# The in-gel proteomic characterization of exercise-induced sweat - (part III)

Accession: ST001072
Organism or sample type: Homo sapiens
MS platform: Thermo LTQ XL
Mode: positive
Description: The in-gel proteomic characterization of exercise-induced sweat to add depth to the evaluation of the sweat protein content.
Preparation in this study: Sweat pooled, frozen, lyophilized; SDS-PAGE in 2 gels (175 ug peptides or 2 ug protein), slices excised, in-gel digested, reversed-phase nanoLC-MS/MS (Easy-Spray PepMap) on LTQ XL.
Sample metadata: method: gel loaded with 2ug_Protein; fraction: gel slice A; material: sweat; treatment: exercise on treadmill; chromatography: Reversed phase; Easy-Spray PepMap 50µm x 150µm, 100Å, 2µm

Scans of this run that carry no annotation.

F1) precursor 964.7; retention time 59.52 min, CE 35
{"mz_values": [349.1, 367.2, 407.3, 522.8, 580.2, 581.3, 638.8, 657.2, 696.6, 813.1, 889.8, 946.3, 947.4], "intensity_values": [7, 3, 3, 11, 2, 9, 12, 4, 3, 5, 8, 32, 100]}

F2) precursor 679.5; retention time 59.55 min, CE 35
{"mz_values": [273.0, 329.2, 331.4, 387.3, 389.3, 429.4, 445.3, 447.5, 487.4, 505.5, 545.5, 562.5, 603.5, 621.5, 622.7, 661.6, 662.2, 679.7], "intensity_values": [20, 19, 31, 15, 40, 30, 21, 15, 69, 26, 45, 27, 100, 65, 18, 47, 17, 17]}

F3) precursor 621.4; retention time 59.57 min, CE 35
{"mz_values": [273.4, 331.4, 332.3, 371.4, 387.4, 389.5, 429.3, 445.3, 447.2, 487.3, 488.4, 503.2, 505.3, 545.4, 563.4, 564.5, 579.8, 603.5], "intensity_values": [24, 61, 14, 25, 39, 17, 35, 15, 40, 25, 35, 13, 45, 100, 82, 19, 13, 31]}

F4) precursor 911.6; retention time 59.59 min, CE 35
{"mz_values": [387.3, 389.5, 447.4, 487.4, 545.3, 546.5, 619.7, 661.5, 662.1, 719.5, 720.6, 735.9, 777.8, 795.9, 835.5, 853.6, 911.2, 911.9], "intensity_values": [16, 38, 35, 22, 57, 25, 20, 47, 25, 56, 28, 29, 52, 57, 82, 42, 50, 100]}

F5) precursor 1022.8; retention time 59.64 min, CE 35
{"mz_values": [309.2, 348.4, 404.8, 407.0, 465.3, 523.0, 526.9, 541.2, 580.9, 639.2, 657.2, 696.9, 1005.2, 1005.9], "intensity_values": [3, 4, 8, 3, 8, 7, 3, 9, 23, 22, 5, 4, 100, 11]}

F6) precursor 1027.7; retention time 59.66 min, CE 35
{"mz_values": [447.5, 505.4, 603.3, 621.8, 661.6, 719.6, 737.8, 777.6, 778.8, 835.8, 836.9, 853.3, 893.7, 894.7, 951.8, 969.9, 1009.9, 1027.8], "intensity_values": [10, 6, 10, 6, 9, 21, 6, 22, 12, 20, 7, 8, 18, 14, 20, 11, 11, 100]}

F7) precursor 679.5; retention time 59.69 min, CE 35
{"mz_values": [331.1, 371.6, 389.3, 429.4, 446.4, 447.6, 487.4, 488.4, 503.4, 505.6, 545.4, 546.4, 563.4, 603.5, 621.7, 622.5, 661.5, 679.6], "intensity_values": [40, 31, 46, 43, 22, 25, 100, 20, 27, 28, 85, 29, 39, 65, 62, 31, 42, 29]}

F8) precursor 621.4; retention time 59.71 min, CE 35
{"mz_values": [331.2, 371.4, 389.5, 390.4, 429.5, 445.4, 447.0, 487.4, 488.5, 503.5, 504.5, 505.4, 519.2, 545.4, 546.5, 563.0, 563.7, 564.5], "intensity_values": [74, 36, 49, 34, 20, 59, 56, 66, 24, 72, 30, 100, 26, 57, 37, 32, 39, 40]}

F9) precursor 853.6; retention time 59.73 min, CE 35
{"mz_values": [313.5, 331.4, 387.4, 447.5, 488.3, 603.6, 661.6, 719.5, 720.9, 735.6, 737.7, 748.7, 778.2, 779.1, 795.9, 806.3, 806.9, 853.7], "intensity_values": [24, 28, 33, 24, 20, 36, 99, 100, 21, 33, 23, 20, 40, 42, 96, 69, 58, 78]}

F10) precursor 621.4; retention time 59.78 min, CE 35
{"mz_values": [331.2, 371.4, 387.4, 389.4, 429.4, 430.5, 445.3, 447.4, 486.3, 487.5, 488.6, 503.2, 505.4, 545.4, 546.3, 563.3, 564.5, 574.6], "intensity_values": [40, 46, 23, 41, 79, 18, 28, 24, 20, 86, 33, 20, 27, 88, 17, 100, 27, 19]}

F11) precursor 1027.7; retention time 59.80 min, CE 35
{"mz_values": [329.2, 387.2, 447.4, 503.5, 561.9, 563.3, 619.7, 720.1, 777.8, 795.7, 835.8, 852.3, 893.7, 894.7, 951.9, 969.8, 970.8, 1027.9], "intensity_values": [17, 19, 11, 12, 12, 11, 22, 15, 47, 10, 19, 12, 48, 10, 15, 18, 11, 100]}

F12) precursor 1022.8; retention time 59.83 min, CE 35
{"mz_values": [309.3, 520.9, 523.1, 1005.2, 1005.9], "intensity_values": [40, 70, 100, 87, 26]}

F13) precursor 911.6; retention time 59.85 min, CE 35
{"mz_values": [447.3, 561.2, 661.5, 677.8, 719.5, 736.9, 777.6, 778.9, 822.9, 835.7, 837.1, 837.7, 853.0, 853.9, 864.9, 865.7, 868.0, 911.7], "intensity_values": [22, 24, 24, 20, 12, 15, 22, 11, 15, 36, 13, 13, 26, 27, 100, 18, 18, 42]}

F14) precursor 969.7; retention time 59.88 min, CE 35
{"mz_values": [794.6, 805.8, 864.6, 865.5, 876.6, 877.9, 922.7, 923.8, 951.4, 969.8], "intensity_values": [3, 3, 10, 3, 4, 3, 100, 30, 4, 5]}

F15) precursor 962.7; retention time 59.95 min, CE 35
{"mz_values": [465.7, 673.8, 730.4, 799.7, 827.0, 900.1, 916.5, 922.8, 944.1, 944.8], "intensity_values": [65, 100, 37, 49, 82, 23, 35, 25, 42, 53]}

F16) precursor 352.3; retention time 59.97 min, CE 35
{"mz_values": [127.0, 311.1, 328.3, 329.1], "intensity_values": [6, 100, 6, 46]}

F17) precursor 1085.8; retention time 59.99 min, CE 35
{"mz_values": [448.3, 503.3, 561.8, 677.5, 777.6, 778.8, 795.6, 841.8, 852.8, 893.9, 911.2, 951.8, 1010.8, 1028.4, 1029.1, 1067.5, 1085.4, 1086.1], "intensity_values": [20, 25, 36, 21, 35, 20, 19, 26, 44, 100, 29, 65, 21, 26, 30, 22, 83, 95]}

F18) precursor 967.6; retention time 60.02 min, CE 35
{"mz_values": [721.9, 776.5, 793.8, 851.4, 863.7, 886.8, 907.5, 912.2, 921.8, 931.3, 949.0, 949.9], "intensity_values": [3, 3, 8, 3, 4, 3, 2, 3, 100, 3, 7, 6]}

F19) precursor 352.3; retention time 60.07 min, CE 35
{"mz_values": [127.1, 282.1, 310.7, 311.4, 328.2, 329.0], "intensity_values": [6, 4, 16, 100, 8, 54]}

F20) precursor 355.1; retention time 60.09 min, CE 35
{"mz_values": [267.1, 285.0, 312.7, 313.4, 331.0, 336.4, 337.4, 339.1], "intensity_values": [100, 16, 6, 9, 4, 4, 5, 5]}

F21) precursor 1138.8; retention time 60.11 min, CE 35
{"mz_values": [406.4, 407.1, 580.9, 738.6, 753.6, 754.8, 778.4, 809.6, 812.9, 1044.2, 1066.0, 1078.6, 1092.0, 1095.7, 1102.4, 1110.9, 1118.5, 1121.2], "intensity_values": [27, 18, 23, 67, 32, 79, 21, 40, 13, 18, 31, 25, 21, 13, 70, 25, 36, 100]}

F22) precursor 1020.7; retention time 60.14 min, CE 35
{"mz_values": [517.4, 604.2, 621.4, 632.3, 678.7, 680.0, 726.5, 793.5, 884.4, 900.2, 903.4, 914.6, 916.8, 921.2, 973.1, 973.9, 992.6, 1002.3], "intensity_values": [18, 18, 17, 28, 54, 46, 17, 23, 16, 19, 66, 41, 63, 45, 44, 14, 47, 100]}

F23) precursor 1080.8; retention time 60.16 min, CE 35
{"mz_values": [559.7, 661.3, 679.9, 680.9, 696.7, 734.4, 762.6, 796.5, 899.5, 903.6, 904.7, 921.3, 964.3, 1036.7, 1039.5, 1050.2, 1061.1, 1062.9], "intensity_values": [17, 14, 57, 100, 40, 14, 15, 31, 18, 64, 22, 18, 28, 12, 29, 38, 32, 21]}

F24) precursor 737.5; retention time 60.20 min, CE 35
{"mz_values": [271.2, 331.3, 389.4, 429.4, 447.5, 487.3, 503.5, 505.5, 545.5, 561.5, 603.5, 604.8, 619.9, 661.5, 679.7, 680.6, 719.2, 737.7], "intensity_values": [19, 26, 62, 23, 25, 43, 20, 34, 58, 23, 87, 23, 41, 83, 92, 24, 100, 50]}

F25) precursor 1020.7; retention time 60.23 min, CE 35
{"mz_values": [392.1, 467.8, 511.9, 761.6, 786.9, 812.4, 898.2, 945.0, 947.6, 949.8, 956.6, 957.7, 958.5, 966.8, 972.1, 991.5, 1002.4, 1003.5], "intensity_values": [27, 17, 44, 26, 35, 21, 63, 19, 59, 60, 20, 22, 18, 27, 16, 53, 100, 63]}

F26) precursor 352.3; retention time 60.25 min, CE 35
{"mz_values": [127.1, 282.3, 309.5, 311.2, 327.9, 328.9, 334.1], "intensity_values": [4, 5, 3, 100, 6, 52, 4]}

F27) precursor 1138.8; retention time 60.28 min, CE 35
{"mz_values": [590.0, 616.1, 638.9, 812.4, 886.4, 890.2, 906.3, 911.7, 915.8, 952.1, 1015.5, 1023.8, 1026.2, 1102.2, 1103.0, 1103.7, 1121.1, 1121.7], "intensity_values": [14, 9, 10, 15, 16, 41, 19, 30, 17, 9, 62, 17, 25, 32, 18, 9, 100, 45]}

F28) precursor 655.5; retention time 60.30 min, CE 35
{"mz_values": [201.4, 317.1, 323.4, 485.2, 486.2, 513.4, 546.7, 580.5, 591.4, 595.2, 612.0, 619.6, 624.1, 635.2, 636.8, 637.5, 638.6, 639.5], "intensity_values": [11, 23, 12, 26, 22, 14, 10, 18, 19, 37, 14, 34, 10, 18, 39, 100, 40, 34]}

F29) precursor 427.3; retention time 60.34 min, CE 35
{"mz_values": [233.2, 241.0, 289.0, 291.5, 315.2, 317.3, 318.8, 355.2, 363.2, 369.8, 383.4, 397.2, 399.3, 407.0, 408.4, 409.4, 419.0, 427.1], "intensity_values": [12, 19, 19, 13, 18, 18, 19, 13, 20, 12, 49, 17, 47, 25, 43, 100, 15, 25]}

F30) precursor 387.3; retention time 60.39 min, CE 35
{"mz_values": [125.1, 130.9, 135.2, 221.2, 238.7, 239.5, 257.2, 313.5, 314.9, 322.5, 341.2, 358.9, 365.8, 367.2, 368.8, 369.4, 370.4, 371.2], "intensity_values": [17, 17, 19, 19, 51, 19, 22, 16, 14, 21, 43, 35, 15, 29, 57, 100, 22, 19]}

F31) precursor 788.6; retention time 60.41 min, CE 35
{"mz_values": [349.0, 690.3, 693.6, 694.3, 726.3, 728.7, 729.4, 735.1, 742.1, 743.1, 745.1, 752.3, 760.4, 761.3, 768.7, 770.2, 771.2, 777.4], "intensity_values": [18, 19, 39, 23, 29, 17, 17, 17, 26, 44, 28, 28, 19, 22, 32, 41, 100, 35]}

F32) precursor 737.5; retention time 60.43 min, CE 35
{"mz_values": [331.3, 380.1, 392.8, 503.5, 545.5, 547.8, 555.2, 620.9, 661.6, 673.2, 677.8, 689.2, 690.4, 691.4, 696.6, 719.2, 720.1, 727.8], "intensity_values": [25, 27, 21, 38, 26, 26, 22, 24, 39, 28, 53, 32, 49, 27, 50, 100, 27, 24]}

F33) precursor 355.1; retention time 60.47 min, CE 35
{"mz_values": [267.0, 269.0, 284.9, 295.1, 337.2, 339.2], "intensity_values": [100, 2, 16, 3, 6, 5]}

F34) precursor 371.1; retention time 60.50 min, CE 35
{"mz_values": [325.1, 352.5, 353.3, 355.1], "intensity_values": [2, 3, 4, 100]}

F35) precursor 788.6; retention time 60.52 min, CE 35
{"mz_values": [645.2, 661.2, 664.0, 679.9, 728.7, 729.3, 730.2, 742.2, 752.8, 753.6, 760.3, 765.4, 767.7, 769.9, 770.8, 771.6, 773.1, 777.1], "intensity_values": [13, 14, 16, 18, 47, 46, 15, 15, 26, 41, 13, 20, 32, 32, 100, 29, 42, 12]}

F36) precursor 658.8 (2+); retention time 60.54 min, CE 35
{"mz_values": [418.4, 595.2, 598.6, 599.3, 612.3, 613.2, 618.9, 623.3, 638.0, 640.2, 641.3, 704.5, 791.5, 890.5, 899.6, 961.4, 970.5, 1099.2], "intensity_values": [27, 55, 100, 59, 52, 60, 28, 39, 27, 66, 64, 38, 45, 23, 24, 51, 34, 26]}

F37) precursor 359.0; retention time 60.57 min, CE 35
{"mz_values": [187.2, 229.1, 268.1, 269.1, 270.1, 271.0, 285.0, 299.1, 302.6, 312.2, 313.0, 317.3, 327.1, 330.5, 338.7, 339.4, 341.0, 343.2], "intensity_values": [3, 10, 3, 20, 19, 12, 4, 4, 5, 6, 9, 6, 6, 4, 4, 4, 100, 6]}

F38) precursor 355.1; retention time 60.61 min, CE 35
{"mz_values": [267.0, 284.4, 285.1, 339.1], "intensity_values": [100, 3, 11, 5]}

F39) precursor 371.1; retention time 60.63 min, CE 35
{"mz_values": [352.9, 355.1], "intensity_values": [3, 100]}

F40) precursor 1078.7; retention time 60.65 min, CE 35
{"mz_values": [671.9, 770.5, 840.3, 872.3, 885.9, 948.2, 982.3, 987.2, 995.8, 1015.7, 1028.3, 1033.8, 1045.9, 1054.7, 1055.7, 1058.3, 1060.3, 1063.6], "intensity_values": [37, 28, 24, 23, 23, 24, 35, 24, 60, 23, 25, 24, 100, 43, 59, 41, 34, 61]}

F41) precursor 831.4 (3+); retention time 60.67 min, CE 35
{"mz_values": [496.4, 508.0, 704.4, 772.0, 775.0, 782.7, 807.0, 810.2, 813.2, 814.2, 890.0, 963.6, 964.3, 999.3, 1055.8, 1112.3, 1161.9, 1205.5], "intensity_values": [13, 14, 18, 17, 15, 22, 15, 19, 20, 20, 52, 66, 45, 100, 60, 59, 15, 13]}

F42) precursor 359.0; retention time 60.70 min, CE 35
{"mz_values": [268.1, 269.1, 270.0, 271.0, 287.5, 288.9, 299.7, 313.0, 323.0, 327.0, 330.1, 331.2, 336.2, 340.5, 341.1, 343.2, 349.6, 358.7], "intensity_values": [12, 30, 29, 9, 4, 6, 12, 5, 6, 15, 6, 5, 6, 19, 100, 5, 7, 6]}

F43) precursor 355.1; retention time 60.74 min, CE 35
{"mz_values": [267.0, 284.9, 339.1], "intensity_values": [100, 14, 4]}

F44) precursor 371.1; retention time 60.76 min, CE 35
{"mz_values": [353.0, 355.0], "intensity_values": [4, 100]}

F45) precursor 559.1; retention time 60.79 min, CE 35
{"mz_values": [451.3, 479.6, 486.4, 498.3, 499.6, 500.4, 512.3, 513.1, 514.9, 517.8, 529.8, 539.1, 540.1, 541.2, 542.6, 543.3, 544.1, 550.5], "intensity_values": [10, 13, 12, 10, 63, 13, 19, 34, 13, 25, 17, 47, 51, 100, 23, 18, 11, 11]}

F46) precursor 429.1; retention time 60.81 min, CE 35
{"mz_values": [318.8, 341.0, 357.6, 358.5, 410.3, 411.2], "intensity_values": [4, 100, 3, 8, 2, 6]}

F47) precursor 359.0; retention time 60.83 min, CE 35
{"mz_values": [214.6, 256.0, 268.0, 269.1, 270.0, 271.1, 287.1, 288.1, 310.9, 316.5, 318.2, 324.0, 327.1, 331.1, 339.0, 340.4, 341.1, 342.5], "intensity_values": [2, 3, 4, 20, 24, 9, 5, 4, 3, 4, 5, 3, 10, 3, 5, 11, 100, 4]}

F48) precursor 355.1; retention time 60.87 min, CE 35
{"mz_values": [267.0, 284.9, 337.2, 339.0], "intensity_values": [100, 15, 2, 4]}

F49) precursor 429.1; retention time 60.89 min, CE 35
{"mz_values": [319.0, 341.1, 358.0, 358.8, 410.4, 411.2], "intensity_values": [3, 100, 2, 10, 3, 3]}

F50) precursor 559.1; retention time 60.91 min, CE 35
{"mz_values": [414.0, 430.1, 495.4, 496.8, 499.9, 503.2, 511.2, 512.4, 513.3, 515.5, 517.3, 518.1, 531.4, 535.9, 539.6, 540.9, 542.1, 550.6], "intensity_values": [7, 10, 19, 11, 19, 8, 10, 9, 18, 7, 7, 10, 9, 24, 16, 100, 24, 9]}

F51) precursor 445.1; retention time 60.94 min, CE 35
{"mz_values": [315.2, 341.1, 351.0, 358.1, 398.5, 399.3, 400.7, 403.2, 404.2, 405.1, 416.1, 417.2, 424.9, 427.0, 428.5, 429.1, 432.4, 445.1], "intensity_values": [3, 20, 3, 4, 4, 9, 4, 2, 4, 4, 2, 5, 4, 42, 22, 100, 4, 4]}

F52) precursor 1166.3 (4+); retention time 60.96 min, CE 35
{"mz_values": [923.2, 1085.9, 1091.5, 1095.3, 1108.4, 1133.0, 1147.4, 1148.4, 1152.3, 1219.6, 1257.3, 1280.6, 1358.2, 1385.5, 1391.7, 1410.4, 1460.0, 1485.0], "intensity_values": [28, 26, 27, 31, 40, 27, 69, 30, 100, 34, 74, 46, 46, 25, 36, 26, 30, 30]}

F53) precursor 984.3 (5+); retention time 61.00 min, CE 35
{"mz_values": [911.6, 927.9, 932.4, 967.6, 968.3, 1013.8, 1051.1, 1074.3, 1080.1, 1080.8, 1113.6, 1175.6, 1176.6, 1193.6, 1194.7, 1237.1, 1242.2, 1242.9], "intensity_values": [8, 22, 87, 13, 15, 16, 9, 7, 27, 15, 11, 7, 8, 18, 8, 12, 22, 100]}

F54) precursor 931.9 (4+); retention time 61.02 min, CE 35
{"mz_values": [862.9, 898.6, 911.0, 967.9, 975.7, 1007.8, 1013.6, 1051.3, 1080.0, 1080.6, 1113.3, 1114.3, 1124.9, 1125.7, 1150.2, 1150.9, 1156.0, 1278.6], "intensity_values": [10, 12, 15, 10, 10, 14, 36, 36, 21, 100, 75, 16, 18, 10, 41, 19, 43, 12]}

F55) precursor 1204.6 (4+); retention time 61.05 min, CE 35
{"mz_values": [1117.5, 1133.3, 1137.6, 1139.6, 1143.7, 1147.3, 1152.1, 1177.0, 1178.6, 1180.6, 1186.2, 1409.3, 1410.0, 1456.1, 1519.0, 1530.5, 1535.7, 1536.4], "intensity_values": [17, 35, 19, 21, 16, 16, 29, 16, 23, 26, 38, 17, 17, 21, 17, 24, 100, 34]}

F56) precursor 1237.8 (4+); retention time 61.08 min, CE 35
{"mz_values": [1092.1, 1186.3, 1187.3, 1209.0, 1211.4, 1212.9, 1219.0, 1220.5, 1224.6, 1280.3, 1355.4, 1378.6, 1419.3, 1455.4, 1490.0, 1577.4, 1581.7, 1630.9], "intensity_values": [33, 33, 35, 30, 36, 100, 31, 88, 55, 39, 29, 31, 36, 42, 31, 33, 63, 32]}

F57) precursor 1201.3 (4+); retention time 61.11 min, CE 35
{"mz_values": [766.7, 1120.2, 1144.7, 1155.2, 1168.7, 1182.9, 1266.7, 1366.5, 1404.9, 1405.7, 1418.2, 1438.7, 1470.9, 1473.0, 1508.9, 1524.8, 1531.0, 1564.0], "intensity_values": [14, 21, 15, 17, 19, 42, 17, 21, 26, 16, 15, 18, 15, 15, 19, 19, 100, 23]}

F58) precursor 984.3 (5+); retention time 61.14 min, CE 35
{"mz_values": [911.0, 927.8, 931.8, 932.4, 933.7, 967.9, 1013.3, 1051.3, 1074.2, 1080.3, 1113.2, 1175.5, 1176.7, 1177.6, 1193.6, 1236.7, 1237.6, 1242.8], "intensity_values": [18, 12, 11, 72, 8, 21, 16, 8, 8, 32, 14, 8, 15, 8, 15, 11, 7, 100]}

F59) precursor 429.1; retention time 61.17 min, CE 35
{"mz_values": [319.1, 341.1, 358.6, 410.9], "intensity_values": [5, 100, 10, 5]}

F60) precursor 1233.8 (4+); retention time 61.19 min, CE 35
{"mz_values": [956.7, 1080.3, 1107.0, 1194.9, 1202.3, 1214.5, 1273.9, 1280.5, 1309.2, 1347.1, 1371.1, 1447.8, 1448.6, 1476.0, 1481.9, 1536.2, 1574.3, 1619.8], "intensity_values": [26, 54, 100, 30, 27, 49, 22, 65, 34, 77, 98, 32, 44, 39, 68, 22, 64, 40]}
